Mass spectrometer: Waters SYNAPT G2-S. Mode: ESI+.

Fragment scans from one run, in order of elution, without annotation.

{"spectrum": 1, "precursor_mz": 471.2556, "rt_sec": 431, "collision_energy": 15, "masses": [162.093,278.153,295.187,295.227,296.191,297.907,393.154,395.223,395.250,395.256,396.254,396.261,416.929,425.295,427.665,430.180,443.425,469.074], "heights": [18.4,18.0,21.2,46.8,36.4,19.8,19.8,18.0,56.4,100.0,33.6,25.4,18.9,18.9,22.1,17.0,20.3,19.8]}

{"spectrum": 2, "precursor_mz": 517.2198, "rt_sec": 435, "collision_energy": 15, "masses": [142.939,157.102,185.009,221.131,226.166,229.194,237.179,262.890,316.876,321.255,323.874,341.171,372.076,389.201,395.227,395.237,447.296,517.213], "heights": [72.3,34.7,38.4,33.0,32.2,41.1,33.0,29.5,33.0,56.2,47.3,37.5,30.3,100.0,35.4,38.5,31.8,58.1]}

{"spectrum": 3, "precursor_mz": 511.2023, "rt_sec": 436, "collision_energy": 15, "masses": [243.037,295.197,301.219,335.221,337.178,337.234,337.975,338.229,338.237,378.779], "heights": [2.6,2.2,2.5,3.8,2.9,100.0,2.2,2.5,9.8,2.1]}

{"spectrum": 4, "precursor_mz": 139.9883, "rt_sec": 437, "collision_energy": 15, "masses": [100.957,101.993,108.999,109.077,109.957,110.063,111.110,112.032,112.077,112.111,113.118,113.988,116.068,118.062,128.065,131.141,137.955,138.112], "heights": [100.0,51.2,63.4,97.6,70.8,51.2,39.0,68.3,34.2,36.6,34.2,34.2,41.5,41.5,47.9,43.9,46.3,39.0]}

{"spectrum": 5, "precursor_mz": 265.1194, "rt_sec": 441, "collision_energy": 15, "masses": [140.048,147.071,153.023,156.890,159.119,173.133,189.059,197.108,199.042,200.049,201.143,217.088,223.173,224.126,239.072,239.109,239.177,261.082], "heights": [48.9,40.2,58.0,48.9,52.2,39.8,100.0,98.9,42.0,52.3,47.7,56.4,64.8,56.8,67.0,59.1,52.3,68.2]}

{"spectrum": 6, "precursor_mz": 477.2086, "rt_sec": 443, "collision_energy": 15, "masses": [123.056,146.060,170.098,210.093,284.204,285.184,286.219,301.176,301.182,302.218,304.225,330.204,330.212,331.208,347.233,348.238,385.298,477.207], "heights": [100.0,18.1,11.4,11.0,15.6,11.2,29.5,43.8,60.0,15.2,24.9,12.2,22.5,18.0,19.3,13.8,10.8,63.4]}

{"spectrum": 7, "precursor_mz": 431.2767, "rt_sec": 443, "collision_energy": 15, "masses": [177.130,193.052,201.026,225.147,245.083,255.189,259.172,268.181,282.106,330.246,339.148,339.267,342.409,353.067,362.116,377.173,382.333,431.278], "heights": [73.8,31.0,47.6,39.3,40.5,51.2,79.7,46.4,42.8,41.7,40.5,33.3,33.3,45.2,53.6,51.2,35.7,100.0]}

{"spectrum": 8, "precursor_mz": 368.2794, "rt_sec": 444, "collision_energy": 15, "masses": [107.086,109.065,127.882,134.946,145.103,153.026,157.102,162.063,164.044,165.067,178.057,178.124,183.117,204.009,238.086,281.104,355.264,368.274], "heights": [50.0,48.0,78.0,48.0,52.0,62.0,39.6,52.0,40.0,100.0,43.6,47.5,40.0,42.0,42.0,44.0,56.0,64.0]}

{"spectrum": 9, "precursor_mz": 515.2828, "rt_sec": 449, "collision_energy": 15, "masses": [133.104,142.942,192.049,255.207,260.164,317.105,324.128,325.138,339.191,341.105,341.209,342.299,351.185,390.083,407.282,437.264,459.247,475.227], "heights": [45.8,41.4,65.9,53.0,63.0,44.4,37.2,37.2,75.9,40.1,100.0,44.4,40.1,44.4,37.2,41.5,40.1,37.2]}

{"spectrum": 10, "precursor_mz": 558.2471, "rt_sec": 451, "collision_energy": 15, "masses": [142.938,191.025,230.975,296.086,319.196,323.111,338.094,404.972,417.078,423.278,438.300,439.296,439.303,461.283,501.144,506.989,508.153,517.218], "heights": [42.6,20.0,13.4,12.9,18.8,10.9,10.9,12.1,11.7,11.7,100.0,24.7,26.2,16.3,21.7,11.3,11.7,14.2]}

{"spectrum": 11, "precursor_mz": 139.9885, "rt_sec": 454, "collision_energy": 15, "masses": [100.957], "heights": [100.0]}

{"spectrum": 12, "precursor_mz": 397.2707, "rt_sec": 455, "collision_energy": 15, "masses": [114.975,140.971,195.069,202.062,249.057,249.155,269.109,270.876,315.229,316.192,321.825,321.883,338.074,338.324,350.859,351.201,397.265,397.274], "heights": [9.6,11.6,29.4,11.1,13.5,10.6,13.0,15.9,11.6,10.6,14.9,18.8,10.6,28.9,11.6,19.8,27.2,100.0]}
